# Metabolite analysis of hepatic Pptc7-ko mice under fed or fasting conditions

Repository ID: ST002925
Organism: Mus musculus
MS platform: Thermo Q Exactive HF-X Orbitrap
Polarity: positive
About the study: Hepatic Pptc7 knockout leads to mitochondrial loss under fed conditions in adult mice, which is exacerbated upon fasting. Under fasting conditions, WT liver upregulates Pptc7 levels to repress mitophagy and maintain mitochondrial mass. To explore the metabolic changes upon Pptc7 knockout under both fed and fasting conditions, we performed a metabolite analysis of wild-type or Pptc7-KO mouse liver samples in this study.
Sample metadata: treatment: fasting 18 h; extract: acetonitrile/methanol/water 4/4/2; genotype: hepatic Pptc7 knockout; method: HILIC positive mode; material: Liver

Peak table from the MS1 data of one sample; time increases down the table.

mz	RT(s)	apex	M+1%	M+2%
96.0448	1125	4.7e5	-	-
120.0112	1130	3.4e5	-	-
205.1544	1139	2.2e6	-	-
139.0575	1144	3.5e5	-	-
260.1965	1155	4.8e5	13	-
139.0575	1159	3.6e5	-	-
357.2490	1164	1.2e6	17	-
179.1282	1164	8.2e5	-	-
72.0814	1166	6.3e5	5	-
144.1017	1166	1.6e6	8	-
118.0864	1183	2.2e6	6	-
140.0679	1183	1.2e6	5	-
136.0480	1183	9.4e5	5	-
126.0219	1183	4.6e5	-	-
156.0418	1183	4.0e5	-	-
175.1438	1203	1.7e6	-	-
216.0351	1203	4.6e5	-	-
139.0575	1203	4.0e5	-	-
104.1073	1207	2.4e6	6	-
136.0481	1207	1.2e6	3	-
86.0969	1207	5.3e5	-	-
140.0680	1208	1.2e6	-	-
156.0419	1209	4.8e5	-	-
165.0507	1210	1.7e6	-	-
120.0476	1217	2.5e6	-	-
268.9979	1227	1.5e6	-	-
120.9663	1227	5.3e5	-	-
156.0419	1227	4.2e5	-	-
351.0009	1227	3.1e5	-	-
202.9690	1228	8.0e5	-	-
284.9719	1228	5.9e5	-	-
130.0862	1232	5.2e5	-	-
190.1627	1233	1.2e6	4	-
140.0680	1235	1.1e6	6	-
136.0481	1235	8.3e5	-	-
126.0550	1236	3.4e5	-	-
74.0970	1239	2.8e6	-	-
274.9312	1247	1.0e6	-	-
430.8858	1247	8.0e5	26	19
508.8632	1247	3.9e5	33	26
352.9084	1248	9.8e5	20	13
268.1035	1248	3.4e5	11	-
90.0918	1251	7.2e5	-	-
301.1405	1252	6.7e5	16	-
96.0448	1256	5.4e5	-	-
310.2347	1256	4.3e5	-	-
139.0575	1259	3.1e5	-	-
298.1868	1263	5.7e5	-	-
413.2655	1263	3.1e5	-	-
288.2891	1270	1.7e6	-	-
316.3204	1270	6.6e5	21	-
173.0782	1270	5.0e5	-	-
128.9535	1272	4.1e5	-	-
302.3047	1272	5.9e5	22	-
124.0869	1272	4.9e5	-	-
111.0919	1272	4.8e5	-	-
120.0808	1272	4.5e5	-	-
289.2925	1272	3.4e5	-	-
313.2842	1272	3.4e5	-	-
330.3359	1272	3.0e5	27	-
332.3304	1273	2.2e6	25	3
274.2734	1273	1.6e6	19	-
701.4083	1273	1.1e6	45	-
256.2993	1273	7.5e5	18	-
272.2942	1273	3.1e5	21	-
721.5057	1274	1.8e6	49	12
681.4825	1274	1.7e6	-	-
726.4609	1274	1.1e6	53	12
750.5210	1274	6.5e5	48	15
230.2474	1274	1.0e6	15	-
244.2631	1274	6.4e5	17	-
258.2787	1274	5.0e5	17	-
286.3099	1274	3.1e5	19	-
96.0447	1275	4.5e5	-	-
680.4791	1276	3.7e6	-	-
682.4855	1276	4.5e5	16	-
607.3901	1278	4.2e5	47	-
120.0808	1283	4.9e5	-	-
96.0447	1283	4.1e5	-	-
512.5030	1287	4.5e5	34	9
130.1589	1298	7.4e5	-	-
138.0579	1303	9.1e5	-	-
124.0869	1311	6.8e5	-	-
104.1073	1313	1.5e6	-	-
86.0969	1313	3.7e5	-	-
140.0680	1319	6.2e5	-	-
194.0843	1320	6.3e5	-	-
268.9979	1321	3.2e6	7	-
376.2588	1321	3.1e6	21	4
332.3304	1321	2.0e6	28	-
136.0480	1321	1.6e6	4	-
393.2851	1321	1.4e6	23	-
284.9718	1321	1.4e6	8	-
702.4117	1321	1.4e6	-	-
722.5079	1321	1.2e6	27	-
709.5138	1321	1.0e6	30	-
460.2685	1321	1.0e6	30	-
607.3901	1321	9.1e5	-	-
256.2994	1321	7.5e5	20	-
351.0008	1321	6.4e5	10	-
271.9724	1321	4.3e5	-	-
454.1700	1321	3.8e5	-	-
279.0928	1321	3.8e5	23	-
767.4371	1321	3.7e5	49	-
758.5677	1321	3.6e5	50	-
366.9748	1321	3.5e5	-	-
473.2640	1321	3.5e5	29	-
433.0038	1321	3.2e5	-	-
104.1073	1321	2.6e6	6	-
708.5104	1323	2.2e6	-	-
124.0869	1323	7.3e5	-	-
608.3936	1323	3.7e5	-	-
218.9429	1325	4.5e5	-	-
202.9689	1327	1.3e6	-	-
453.1666	1327	1.2e6	-	-
102.0341	1327	3.9e5	-	-
152.0218	1327	3.4e5	-	-
300.9458	1327	3.4e5	-	-
540.5341	1327	4.0e5	-	-
701.4083	1329	2.9e6	-	-
432.2373	1329	9.1e5	-	-
703.4124	1329	4.7e5	32	-
189.9695	1330	5.4e5	-	-
169.9855	1331	3.9e5	-	-
212.0947	1333	5.0e5	-	-
216.0661	1333	5.3e5	-	-
437.1927	1334	1.6e6	-	-
726.4609	1334	1.2e6	50	14
414.2145	1334	5.2e5	-	-
167.0482	1334	3.0e5	-	-
288.2527	1335	3.2e6	-	-
398.2407	1335	1.9e6	22	-
512.5031	1335	3.7e5	-	-
126.0219	1335	1.3e6	-	-
124.0869	1335	9.5e5	-	-
207.1237	1335	4.3e5	-	-
204.1227	1336	3.0e5	-	-
128.1069	1337	3.8e5	-	-
415.2105	1338	2.7e6	28	-
90.0554	1340	4.8e5	-	-
118.0863	1341	1.3e6	-	-
132.1018	1341	3.5e5	-	-
122.0964	1342	6.9e5	13	-
119.0856	1342	5.4e5	-	-
798.5068	1347	7.7e5	-	-
750.5213	1348	3.7e5	-	-
90.0918	1354	7.1e5	-	-
116.0707	1354	4.0e5	-	-
116.1071	1354	3.9e5	-	-
137.0649	1354	4.2e5	-	-
147.0762	1355	7.0e5	-	-
438.1961	1359	4.4e5	-	-
272.2578	1359	3.8e5	-	-
179.1176	1360	3.0e5	-	-
570.4567	1362	3.1e5	-	-
338.3410	1362	3.0e5	-	-
799.5101	1362	4.2e5	30	-
482.4045	1362	4.0e5	29	-
111.0919	1364	8.0e5	-	-
270.2422	1364	6.8e5	16	-
143.0813	1364	4.7e5	-	-
129.1022	1364	4.2e5	-	-
280.1208	1364	3.1e5	-	-
776.5112	1364	1.6e6	52	17
158.0962	1364	3.4e5	-	-
289.2561	1365	5.9e5	-	-
86.0969	1366	1.2e6	-	-
138.1275	1370	3.1e6	-	-
721.5056	1370	2.3e6	-	-
181.0281	1370	1.2e6	-	-
208.9180	1370	1.0e6	-	-
165.0507	1370	8.2e5	12	-
309.8692	1370	4.5e5	-	-
463.8504	1370	4.1e5	-	-
199.0009	1371	4.5e5	-	-
164.9671	1372	5.2e5	-	-
120.9663	1374	1.2e6	-	-
199.9987	1374	1.2e6	-	-
362.8988	1374	1.0e6	-	-
146.0186	1375	3.8e6	-	-
139.9145	1375	1.7e6	-	-
192.9441	1375	1.6e6	-	-
277.9214	1375	1.4e6	-	-
293.8953	1375	1.1e6	-	-
378.8727	1375	7.4e5	-	-
230.1396	1375	5.3e5	-	-
447.8764	1375	5.1e5	-	-
224.8918	1375	4.4e5	-	-
118.1227	1375	3.3e5	-	-
394.8468	1375	3.3e5	-	-
144.9819	1376	3.4e6	-	-
123.9407	1376	2.5e6	-	-
146.9801	1376	1.5e6	-	-
136.9400	1376	7.3e5	-	-
233.9705	1376	6.3e5	-	-
190.0196	1376	5.9e5	-	-
694.4947	1376	5.5e5	53	-
438.3781	1376	4.2e5	-	-
205.9435	1376	4.1e5	-	-
526.4306	1376	4.0e5	-	-
222.0546	1376	3.6e5	-	-
139.1309	1376	3.3e5	-	-
532.8542	1376	3.0e5	-	-
69.0453	1379	6.1e5	-	-
112.0871	1380	2.0e6	-	-
151.0975	1380	1.7e6	-	-
115.0867	1380	1.4e6	-	-
76.0398	1380	9.6e5	-	-
165.1132	1380	7.3e5	-	-
128.0817	1380	4.3e5	-	-
74.0606	1381	2.0e6	-	-
80.0499	1381	1.0e6	-	-
141.0656	1381	1.0e6	-	-
97.0526	1381	7.2e5	-	-
126.0742	1381	5.9e5	-	-
117.0659	1381	3.1e5	-	-
123.0554	1382	3.8e6	-	-
121.0635	1382	3.2e6	-	-
166.0972	1382	3.0e6	11	-
148.0866	1382	2.8e6	-	-
109.0762	1382	1.9e6	-	-
71.0609	1382	1.8e6	-	-
200.0927	1382	1.6e6	9	-
138.0659	1382	1.6e6	8	-
152.0816	1382	1.5e6	-	-
197.1030	1382	1.4e6	12	-
175.0975	1382	1.3e6	-	-
154.0972	1382	1.0e6	-	-
139.0975	1382	8.2e5	-	-
127.0865	1382	6.6e5	-	-
177.0767	1382	4.8e5	-	-
147.0662	1382	4.3e5	-	-
192.1002	1382	3.4e5	-	-
188.0927	1382	3.0e5	-	-
96.0560	1382	3.4e6	6	-
137.0819	1382	3.4e6	-	-
189.1131	1382	1.2e6	14	-
72.0449	1382	1.1e6	-	-
160.0740	1382	8.3e5	-	-
159.0663	1382	7.7e5	-	-
177.1131	1382	6.3e5	-	-
178.0845	1382	4.7e5	-	-
216.1239	1382	3.0e5	-	-
153.0894	1383	2.7e6	6	-
80.0500	1383	9.4e5	-	-
220.1189	1383	8.9e5	-	-
194.1159	1383	8.6e5	-	-
115.0504	1383	7.5e5	-	-
239.1133	1383	4.9e5	-	-
268.1034	1383	4.7e5	-	-
112.0633	1383	3.0e6	-	-
108.0684	1383	2.6e6	-	-
174.0897	1383	1.7e6	-	-
112.0507	1383	1.3e6	-	-
243.1348	1383	1.3e6	-	-
133.0632	1383	8.3e5	-	-
262.1293	1383	5.4e5	23	-
124.0629	1383	3.9e5	-	-
166.0848	1383	3.7e5	-	-
97.0719	1383	3.6e5	-	-
82.0530	1384	1.6e6	-	-
165.0895	1384	4.2e5	-	-
173.0819	1384	4.2e5	-	-
126.0934	1384	3.8e5	-	-
82.0422	1385	6.6e5	-	-
99.0792	1385	6.4e5	-	-
196.1190	1385	6.0e5	-	-
125.0820	1386	3.7e6	5	-
124.0506	1386	3.6e6	-	-
84.0561	1386	3.4e6	-	-
105.0450	1386	1.9e6	-	-
110.0714	1386	1.8e6	-	-
279.1585	1386	8.6e5	21	-
111.0554	1386	6.2e5	-	-
79.0421	1386	5.6e5	-	-
139.0864	1386	3.0e5	-	-
133.0632	1386	1.1e6	-	-
82.0422	1386	7.2e5	-	-
191.0923	1386	5.3e5	-	-
391.2834	1386	4.5e5	31	-
97.0638	1387	2.6e6	-	-
97.0764	1387	2.1e6	-	-
138.1023	1387	1.7e6	-	-
144.0654	1387	1.3e6	-	-
183.0873	1387	6.5e5	-	-
129.0659	1388	8.8e5	-	-
114.0916	1389	4.9e5	-	-
147.0788	1390	2.8e6	8	-
108.0683	1390	2.6e6	-	-
99.0753	1390	2.3e6	-	-
133.0632	1390	1.0e6	-	-
113.0346	1390	3.7e5	-	-
126.0661	1390	9.3e5	-	-
112.0507	1391	2.7e6	-	-
72.0687	1391	2.3e6	-	-
111.0666	1391	9.1e5	-	-
80.9974	1392	3.9e5	-	-
98.1343	1392	3.7e5	-	-
98.0080	1392	3.0e5	-	-
81.0924	1392	3.8e5	-	-
126.0870	1392	3.6e5	-	-
133.0631	1393	8.4e5	-	-
166.0608	1393	3.3e5	-	-
111.0792	1394	3.5e6	-	-
112.0633	1394	3.3e6	-	-
112.0507	1394	2.9e6	-	-
134.0710	1394	1.8e6	-	-
190.1083	1394	1.1e6	-	-
102.0552	1394	5.5e5	-	-
69.0534	1394	3.3e5	-	-
164.0946	1394	3.1e5	-	-
126.0935	1395	1.4e6	-	-
181.1080	1395	1.1e6	-	-
126.0870	1395	5.6e5	-	-
100.0634	1396	3.3e6	-	-
123.9963	1397	3.6e6	-	-
123.1676	1397	1.4e6	-	-
82.1011	1397	3.6e5	-	-
165.0768	1397	2.4e6	-	-
164.1009	1397	1.7e6	-	-
152.0453	1397	8.7e5	-	-
83.0244	1397	7.2e5	-	-
152.1054	1397	7.0e5	-	-
167.1057	1397	3.5e5	-	-
164.0815	1397	3.2e5	-	-
163.0738	1397	3.0e5	-	-
178.1083	1398	3.3e6	11	-
92.0373	1398	2.4e6	-	-
124.4262	1398	1.7e6	-	-
123.7489	1398	1.6e6	-	-
126.0935	1398	1.4e6	-	-
79.0296	1398	2.4e6	-	-
101.0348	1398	4.8e5	-	-
109.0635	1398	4.7e5	-	-
110.0714	1399	1.4e6	-	-
176.0928	1399	4.2e5	-	-
177.1130	1399	3.0e5	-	-
100.0396	1399	2.8e6	-	-
95.0607	1399	2.5e6	-	-
97.0763	1399	1.9e6	-	-
123.0555	1399	9.6e5	-	-
175.0976	1399	8.8e5	-	-
150.1022	1399	6.7e5	-	-
160.0741	1399	6.5e5	-	-
106.0401	1399	5.9e5	-	-
193.1080	1399	4.3e5	-	-
219.1348	1399	3.0e5	-	-
124.0141	1400	4.8e5	-	-
68.0373	1400	3.1e5	-	-
255.2311	1400	3.1e5	-	-
156.0765	1403	3.1e6	-	-
162.0896	1403	1.1e6	-	-
126.0936	1403	1.4e6	-	-
124.4260	1403	1.1e6	-	-
95.0858	1404	9.0e5	-	-
123.4141	1404	6.4e5	-	-
112.0508	1405	1.5e6	-	-
150.0791	1405	5.4e5	-	-
166.0609	1405	3.5e5	-	-
123.1169	1405	3.4e5	-	-
125.0347	1405	3.1e5	-	-
83.0608	1405	3.7e6	-	-
93.0451	1405	2.5e6	-	-
96.0686	1405	1.2e6	-	-
160.0742	1405	7.6e5	-	-
106.0402	1405	6.5e5	-	-
72.0687	1405	6.3e5	-	-
159.0662	1405	4.6e5	-	-
147.0662	1405	4.3e5	-	-
200.0926	1405	4.2e5	-	-
152.0817	1405	3.5e5	-	-
239.1134	1406	3.2e5	-	-
136.0757	1406	3.1e5	-	-
121.0762	1407	3.2e5	-	-
124.1766	1408	3.3e6	-	-
123.1677	1408	2.2e6	-	-
122.9899	1408	1.6e6	-	-
122.9925	1408	6.1e5	-	-
141.0909	1408	3.3e5	-	-
96.0686	1409	1.1e6	-	-
124.1759	1409	2.1e6	-	-
98.0478	1410	4.0e6	-	-
83.0500	1410	8.5e5	-	-
83.0608	1411	3.1e6	-	-
221.1028	1411	5.3e5	-	-
122.0590	1411	3.2e5	-	-
150.0660	1412	7.3e5	-	-
256.2628	1412	4.4e5	-	-
123.0556	1414	8.9e5	-	-
99.0556	1415	3.9e6	-	-
126.0936	1416	9.6e5	-	-
123.0555	1416	8.0e5	-	-
92.0373	1418	2.4e6	-	-
133.0586	1418	3.7e5	-	-
179.1118	1418	3.4e5	-	-
148.0742	1418	3.3e5	-	-
122.0590	1418	3.0e5	-	-
83.0608	1418	2.8e6	-	-
72.0687	1419	9.8e5	-	-
99.0750	1419	3.2e5	-	-
